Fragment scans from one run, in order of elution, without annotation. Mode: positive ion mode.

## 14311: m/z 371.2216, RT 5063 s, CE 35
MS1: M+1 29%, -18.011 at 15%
363.9439 6
358.3783 7
357.3544 8
356.2527 14
355.3099 100
337.3634 5
330.7163 6
327.3049 5
317.3757 11
312.9031 21
299.2720 16
279.1852 7
273.2949 15
253.0832 8
234.9873 4
229.0661 5
204.7820 7
203.1897 4
196.8572 5
191.1072 9
173.0912 4
167.1390 5
163.1149 6
133.0354 5
120.9945 9

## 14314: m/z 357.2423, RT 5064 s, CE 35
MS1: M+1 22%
339.3599 100
328.8480 5
283.1654 6
275.1904 6
273.2559 6
271.0948 8
269.2178 4
257.1074 63
255.1400 9
239.1130 6
231.1297 8
229.0909 7
207.1530 4
205.1145 5
191.1488 14
189.0511 5
176.9736 6
151.1349 62
109.0557 5

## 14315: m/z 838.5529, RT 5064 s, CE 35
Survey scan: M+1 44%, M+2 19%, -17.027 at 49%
821.2305 5
803.3621 23
577.6498 10
575.4830 69
565.2305 31
541.2971 73
467.3041 5
337.2573 33
313.3169 100
263.1728 6

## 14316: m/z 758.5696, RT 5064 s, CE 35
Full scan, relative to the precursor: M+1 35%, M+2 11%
741.2704 23
740.2574 37
705.4826 41
698.3458 21
640.4356 36
628.8004 32
624.6896 58
589.4576 36
588.6479 19
578.4882 18
573.4196 60
561.5754 18
560.7578 72
519.6714 22
510.4454 21
503.3261 47
502.4798 91
500.8185 19
496.3465 100
478.3918 24
470.0847 20
426.4370 45
406.3880 37
384.3076 19
377.2032 53
281.1499 21
272.3046 40
224.2537 21

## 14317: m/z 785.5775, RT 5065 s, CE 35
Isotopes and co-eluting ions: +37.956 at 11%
767.4139 9
751.6949 6
742.1691 6
722.3365 5
682.7680 6
645.5842 13
644.5744 100
630.4245 8
623.4328 67
622.4940 12
606.2946 5
605.2290 16
601.6458 10
598.3285 5
565.2747 6
549.0048 6
534.8753 10
521.1786 9
519.5615 5
516.4733 7
509.3361 12
505.5169 6
503.3719 7
494.4796 5
481.3468 9
335.2543 6
313.0191 6
235.9773 5

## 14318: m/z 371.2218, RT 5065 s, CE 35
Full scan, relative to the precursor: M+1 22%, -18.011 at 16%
356.4278 7
355.2933 100
340.2179 7
337.3974 16
327.9265 4
327.2244 7
312.3669 19
311.2268 22
309.1852 8
299.1594 5
284.2312 5
279.2902 4
273.2392 12
270.8488 6
259.1899 8
257.1019 5
253.0810 7
230.9638 5
224.0813 4
223.1301 5
221.1409 7
209.0166 6
174.9380 13
166.8874 15
151.0615 18
123.0296 5

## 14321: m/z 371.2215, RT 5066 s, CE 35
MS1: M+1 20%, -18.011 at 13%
354.9108 16
353.3915 100
352.7868 25
340.2027 6
329.1511 5
325.2071 5
311.3852 8
297.2536 11
273.2625 8
271.2031 5
269.2200 15
265.2299 8
253.1489 15
243.1970 7
231.1737 13
221.2439 9
205.1450 15
203.1693 12
177.1498 12
165.1309 27
151.0874 17
149.0511 6
132.9640 12

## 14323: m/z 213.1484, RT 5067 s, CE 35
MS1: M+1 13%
181.0218 100

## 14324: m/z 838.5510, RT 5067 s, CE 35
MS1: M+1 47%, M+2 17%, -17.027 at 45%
821.1501 6
803.4769 14
593.2845 9
577.5969 10
575.4082 76
565.1722 29
541.3827 78
540.7567 8
467.3306 11
337.2626 43
314.1338 5
313.2411 100
263.1138 4

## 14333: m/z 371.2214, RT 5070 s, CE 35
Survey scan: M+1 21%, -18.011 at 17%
355.0132 5
353.2488 100
352.3419 17
343.3645 6
332.6600 4
327.2621 5
325.1824 16
311.2162 10
297.2799 6
283.1225 8
271.0770 11
269.1544 13
253.2569 7
243.2672 4
231.1397 7
228.9994 8
227.1861 4
221.2437 14
205.0799 7
176.9987 6
165.1294 18
149.0462 7
132.9168 17

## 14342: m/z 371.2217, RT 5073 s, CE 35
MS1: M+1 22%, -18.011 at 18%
355.0636 14
353.3351 100
343.3247 7
342.3916 4
327.1464 5
325.2935 9
311.2103 7
299.0483 5
297.3349 14
283.2316 8
271.0389 9
269.3347 14
265.2506 5
253.1560 5
237.2649 6
231.2272 20
221.1257 11
219.2697 6
205.0835 8
203.1791 4
188.9831 9
176.9651 12
165.0477 19
161.0784 6
150.9600 6
132.9330 22
119.0818 4

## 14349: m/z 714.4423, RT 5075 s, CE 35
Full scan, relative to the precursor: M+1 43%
697.0950 7
696.2971 12
679.1354 7
661.2245 23
601.5805 13
535.1230 5
517.3998 100
499.4115 20
481.4001 5

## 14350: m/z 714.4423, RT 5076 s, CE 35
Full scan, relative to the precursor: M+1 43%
697.5826 31
680.4549 60
670.4234 28
658.3978 28
644.5840 100
635.6490 28
620.3354 26
611.2732 74
602.9009 59
583.3519 37
573.5426 47
571.2834 33
553.1096 39
544.2087 65
541.1514 61
518.3876 90
500.6013 33
499.1236 29
495.1212 39
485.3691 32
435.1625 32
403.1057 54
397.3284 29
389.3113 33
371.3244 48
351.1342 27
335.2603 27
308.0103 29

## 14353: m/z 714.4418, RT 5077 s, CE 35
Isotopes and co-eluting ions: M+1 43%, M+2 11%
697.0709 7
695.7245 5
678.9867 25
661.4466 29
643.3662 6
601.1465 5
517.3815 100
499.2773 17
481.3364 5
474.5201 4
407.3004 4

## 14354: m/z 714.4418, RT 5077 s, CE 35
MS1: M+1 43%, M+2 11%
697.4080 100
692.1089 22
679.9695 52
678.7919 14
671.7493 23
669.6843 13
662.3807 15
647.6208 10
626.9359 30
613.4763 34
611.1293 24
573.6037 11
553.4090 15
537.4946 14
518.4290 31
511.9955 14
504.5067 24
481.2161 9
467.3859 29
461.2376 13
454.9733 15
437.9174 14
433.1017 12
395.2811 13
354.2048 11
349.4230 11
327.3406 14
271.8607 10

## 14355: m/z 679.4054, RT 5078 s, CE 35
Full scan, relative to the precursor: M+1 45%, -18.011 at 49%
661.4590 100
660.3776 21
643.4154 32
635.6308 10
625.6257 9
621.4326 9
619.3552 10
537.2786 15
535.2747 11
532.8350 19
531.5275 9
520.4949 21
519.3885 66
517.4162 45
489.4686 12
460.3175 9
429.0236 14
427.4077 9
417.4772 23
347.1166 13
341.0940 15
338.3083 9
324.9871 8
307.1886 32
301.2378 17
267.2529 13
211.2424 10
193.2247 12

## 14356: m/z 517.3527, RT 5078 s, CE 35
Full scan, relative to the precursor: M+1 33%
499.3982 100
481.2884 9
443.3729 12
425.3486 18
407.3843 11
307.3026 5
285.1923 8
273.2379 5
267.0870 9
215.2279 7
211.1934 54
193.1530 33
175.1237 10
156.9916 5

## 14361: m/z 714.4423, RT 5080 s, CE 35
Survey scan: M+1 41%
698.6928 11
696.8308 46
685.7056 13
683.2421 12
680.0078 13
662.5145 25
661.5570 15
657.2017 16
646.5044 9
611.2670 18
585.3943 12
574.9462 9
543.8116 24
527.1738 13
518.1290 100
516.2327 12
507.4775 10
505.6611 18
492.6968 18
467.0825 10
446.9856 14
424.7449 14
408.3423 15
341.1468 14
336.2061 12
284.8875 14
251.0475 11
208.2595 17

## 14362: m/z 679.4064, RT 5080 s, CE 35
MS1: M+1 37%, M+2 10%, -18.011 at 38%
661.5430 100
660.9225 40
643.4739 38
625.4254 21
605.2116 25
601.2933 7
564.5449 8
560.9440 6
549.5891 8
547.2375 8
541.4352 7
535.4087 29
520.5213 30
519.5671 28
517.3927 74
509.2682 14
499.3642 12
489.7021 6
451.4004 7
433.2153 12
385.3571 10
341.1309 13
337.1324 10
309.0934 9
307.0388 8
301.1568 6
285.2485 10
283.3224 9

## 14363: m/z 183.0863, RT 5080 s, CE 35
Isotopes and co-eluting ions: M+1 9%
164.9563 100
146.9524 60
128.9137 13

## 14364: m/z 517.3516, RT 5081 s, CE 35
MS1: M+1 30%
499.3995 100
481.3843 6
443.4166 9
425.4407 16
407.3710 15
307.2819 13
285.1054 8
273.2790 5
267.2123 18
249.2040 6
211.1578 67
193.1297 50
175.0509 14
173.1676 5
156.9891 4

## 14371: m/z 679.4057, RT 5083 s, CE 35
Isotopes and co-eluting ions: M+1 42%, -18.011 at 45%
661.5843 100
660.9545 63
643.3929 7
635.3879 12
633.1953 11
625.4293 28
619.2997 9
565.6894 10
535.3788 18
533.1647 8
519.4897 8
517.5756 77
499.2869 27
451.3401 11
433.0283 12
427.3708 21
425.3884 9
415.1798 7
359.2968 8
349.2091 11
343.2102 7
341.3183 12
337.1851 9
319.0882 13
309.3739 13
301.1812 7
283.2873 18
211.2134 13

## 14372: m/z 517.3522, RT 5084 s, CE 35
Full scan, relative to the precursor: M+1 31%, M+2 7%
499.3597 100
481.2331 6
443.3964 14
425.4836 16
407.3495 11
389.3497 5
307.2520 9
289.2977 5
285.3023 6
267.1700 14
249.1960 5
233.1510 5
215.1928 9
211.0659 57
193.0661 37
175.1008 11
157.0757 6

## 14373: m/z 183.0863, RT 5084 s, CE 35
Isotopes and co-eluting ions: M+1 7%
164.9032 100
147.0467 64
129.0338 11
111.0067 4
68.9779 4

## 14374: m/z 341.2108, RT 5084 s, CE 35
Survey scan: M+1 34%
323.2523 100
259.1916 5
247.2550 4
243.0707 43
217.1003 5
149.1039 6
137.0688 6

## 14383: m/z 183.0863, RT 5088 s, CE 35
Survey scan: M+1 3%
164.9521 100
147.0540 62
128.9956 11
68.8914 4

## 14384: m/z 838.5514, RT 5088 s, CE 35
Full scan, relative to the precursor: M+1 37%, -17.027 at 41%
821.5484 9
803.5078 22
683.7559 5
592.8062 5
577.4208 12
575.3998 79
565.2075 41
541.2977 67
540.6533 7
490.9846 7
467.2535 8
337.2965 56
330.9964 9
314.2411 4
313.3091 100
263.0980 9
257.2242 5
245.2022 7

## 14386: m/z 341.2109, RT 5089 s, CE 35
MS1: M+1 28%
323.2119 100
259.2730 6
247.2887 6
243.1798 48
241.1386 6
217.1585 4
149.0266 8
137.0335 7
135.1501 4
121.0553 4

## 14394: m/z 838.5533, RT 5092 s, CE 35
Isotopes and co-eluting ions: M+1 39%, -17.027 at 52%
821.3315 7
820.4753 5
803.4749 7
785.5831 4
592.9957 5
577.5881 6
575.5172 63
565.3561 43
541.3675 69
467.1971 8
337.2701 28
313.2654 100

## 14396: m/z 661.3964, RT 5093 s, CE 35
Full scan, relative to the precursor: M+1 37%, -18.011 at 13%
643.4903 100
625.5773 62
613.3384 10
607.4003 16
601.2607 9
587.4408 10
579.6190 13
570.3006 9
517.5189 58
499.4167 72
497.3945 17
487.3192 12
475.3869 9
471.4565 9
443.2800 16
433.0926 22
415.2079 8
411.3200 31
407.2698 9
377.2565 14
355.2976 21
341.2440 11
331.2690 10
313.2738 9
285.2531 33
267.1917 12
213.0419 11
211.0758 20

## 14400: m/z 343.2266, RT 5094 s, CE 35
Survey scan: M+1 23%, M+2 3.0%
325.2375 43
324.3127 6
287.1131 12
269.1454 6
261.2269 7
259.0752 16
245.0784 100
243.1189 14
227.1235 17
225.2015 4
207.1276 9
190.9965 9
189.1682 6
177.1325 51
163.0179 8
149.0283 15

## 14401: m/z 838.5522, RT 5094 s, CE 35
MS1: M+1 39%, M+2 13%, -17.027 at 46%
821.4083 7
803.5011 13
577.6008 5
576.6532 5
575.4814 87
565.3358 38
541.3128 76
467.3904 4
337.3492 32
313.2144 100

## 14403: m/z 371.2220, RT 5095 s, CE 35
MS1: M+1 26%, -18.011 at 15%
355.2094 16
353.1609 100
338.9222 10
327.0893 10
325.2480 9
315.1436 5
312.8492 5
297.1956 15
283.0193 9
271.1239 7
257.2896 5
239.0011 7
231.2372 8
221.2134 8
219.0174 5
205.0161 6
203.2415 5
193.1764 5
191.1000 4
177.1431 9
165.0347 35
133.0632 18

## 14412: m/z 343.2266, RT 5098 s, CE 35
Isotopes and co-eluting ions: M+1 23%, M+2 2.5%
325.2731 57
307.2633 5
287.2303 10
269.1964 7
261.1548 7
259.1988 14
245.1501 100
243.1060 11
227.1718 14
207.1757 7
191.1864 12
189.0271 7
177.1332 55
163.0841 10
149.1116 15

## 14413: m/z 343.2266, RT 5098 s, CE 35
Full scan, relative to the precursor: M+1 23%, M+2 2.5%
327.1813 10
326.2415 82
325.3717 52
315.3600 5
288.1966 13
287.2584 14
274.2525 6
270.1782 9
269.0604 6
260.2021 17
259.1126 14
246.0704 100
245.0841 59
244.1422 15
243.2768 10
228.1940 18
227.1656 10
226.1669 8
225.1345 6
207.1864 13
191.0375 17
189.1690 9
178.1053 33
177.0925 62
164.0864 8
163.1451 14
153.1597 6
150.1393 11

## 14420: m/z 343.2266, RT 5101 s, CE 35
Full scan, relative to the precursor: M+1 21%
325.2694 63
324.3300 17
314.3867 7
307.1692 5
287.1609 11
269.0318 6
261.1324 8
259.1780 12
245.1369 100
243.1211 12
227.2076 16
221.1225 5
207.1807 7
191.1033 12
189.1266 4
177.1021 53
162.9880 9
149.0639 14

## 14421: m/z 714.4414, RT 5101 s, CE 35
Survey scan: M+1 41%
697.3981 7
696.3651 10
695.7241 7
678.7847 7
678.0789 9
661.4204 33
625.3017 6
602.1943 10
599.9635 16
598.9423 10
566.6815 5
530.9915 13
517.3870 100
515.7478 6
512.2809 6
490.5395 6
481.3415 7
477.4558 4
464.3764 10
443.3718 6
347.2299 5
330.1879 9
313.3135 17
307.1187 11

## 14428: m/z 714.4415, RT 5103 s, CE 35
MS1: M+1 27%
697.3065 19
696.5396 9
695.4582 19
679.3417 19
678.4698 19
661.5266 27
653.7716 5
640.2231 10
627.2271 6
602.2534 10
601.5424 18
599.0840 10
595.7967 6
591.3798 7
583.9413 13
566.6037 5
541.7875 5
535.6439 7
534.9299 6
520.7317 14
517.5530 100
499.5827 40
460.3367 5
457.0928 8
381.2538 8
355.1030 5
308.1475 7
285.0835 10

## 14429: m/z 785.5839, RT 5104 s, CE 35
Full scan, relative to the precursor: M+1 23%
768.0652 17
767.3788 34
701.2314 8
687.4794 9
655.2401 18
651.2805 8
644.5207 100
643.5848 41
641.3451 12
623.4617 48
605.4468 6
600.9012 9
576.8909 6
568.9764 12
503.5529 8
502.4189 9
501.2680 8
477.0321 12
455.1158 16
445.2674 9
409.2668 7
397.2550 7
388.3765 36
387.2507 20
380.2396 9
331.2405 9
309.2935 9
287.1943 9

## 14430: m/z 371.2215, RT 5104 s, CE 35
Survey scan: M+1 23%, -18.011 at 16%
354.7931 15
353.2702 100
340.1080 8
339.3291 7
335.2336 8
329.2577 7
327.1641 7
325.3257 5
311.1802 5
297.0543 12
283.3289 6
269.1186 4
264.9146 8
253.0666 4
231.1132 12
221.0218 12
205.0719 12
203.1075 6
191.2473 4
177.0311 14
164.9816 20
150.9738 4
132.9953 13

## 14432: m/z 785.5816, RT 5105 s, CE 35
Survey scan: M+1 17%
725.9620 9
683.6953 19
652.7234 8
651.5665 17
644.6699 100
644.0594 44
631.6494 20
623.2083 47
622.2693 8
619.2386 10
613.3948 15
607.3743 12
579.5324 8
573.7181 8
569.1481 14
564.5176 12
535.1885 9
525.7338 28
523.3081 11
505.3770 8
504.2957 30
493.4546 10
455.0597 20
448.3193 10
425.2585 10
388.3802 27
369.2501 11
331.1993 10

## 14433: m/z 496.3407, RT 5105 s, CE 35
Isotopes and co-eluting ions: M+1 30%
478.4004 71
184.1146 100

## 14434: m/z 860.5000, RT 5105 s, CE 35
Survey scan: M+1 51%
843.2843 4
842.2706 5
828.2662 7
811.1138 4
807.3380 10
698.4623 8
674.1191 5
663.4235 12
645.3278 100
634.6390 6
632.2347 5
627.2510 13
614.7741 4
580.2949 8
579.2378 8
519.3750 7
513.1972 10
503.4060 6
501.4722 100
483.3029 5
453.5277 4
413.4528 5
409.6509 9
262.1550 8

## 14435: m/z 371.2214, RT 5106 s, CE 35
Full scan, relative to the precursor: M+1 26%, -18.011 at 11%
355.1252 9
354.1319 6
353.1947 100
352.2418 7
339.3956 5
335.1071 12
324.9896 7
313.1218 5
297.3157 11
283.2271 6
281.1098 10
271.1224 5
233.2135 9
229.2040 6
191.1401 5
177.1670 10
164.9998 20
151.0811 12
149.1797 5
133.1504 14

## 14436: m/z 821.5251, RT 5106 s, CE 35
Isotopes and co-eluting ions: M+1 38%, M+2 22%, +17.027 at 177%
803.6461 14
767.4709 6
762.3737 100
761.3101 8
638.4227 7
541.2928 12
540.2482 4
513.2437 6
427.4672 5
361.4093 5
328.6582 4
309.2571 5

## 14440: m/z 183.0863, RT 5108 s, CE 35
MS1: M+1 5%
164.9886 100
146.9987 63
129.0302 11
68.9609 4

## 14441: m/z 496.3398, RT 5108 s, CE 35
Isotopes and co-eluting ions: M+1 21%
478.3804 68
184.0185 100

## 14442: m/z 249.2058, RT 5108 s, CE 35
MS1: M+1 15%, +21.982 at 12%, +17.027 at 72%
230.9587 15
174.9915 7
172.9956 100
116.9902 12
100.8998 5

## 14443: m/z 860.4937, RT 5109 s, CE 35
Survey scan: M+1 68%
842.8213 7
663.6625 9
645.3858 43
627.4890 8
580.3357 7
501.5031 100
483.3159 7
262.2531 5

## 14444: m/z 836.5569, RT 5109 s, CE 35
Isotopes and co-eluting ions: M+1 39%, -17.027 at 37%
801.2338 6
667.4683 4
575.6785 57
563.2774 37
539.3141 60
465.1440 7
355.0417 6
337.3055 30
313.2957 100

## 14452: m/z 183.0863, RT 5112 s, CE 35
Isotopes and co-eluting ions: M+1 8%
164.9493 100
146.9417 60
128.9003 11

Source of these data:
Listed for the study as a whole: Petroselinum crispum, blank sample
MS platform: LTQ-FT (Thermo Fisher Scientific)
Sample: treatment: greenhouse grown, 34S labeled; organism: Petroselinum crispum; tissue: shoot
Project: LC-MS analysis of parsley
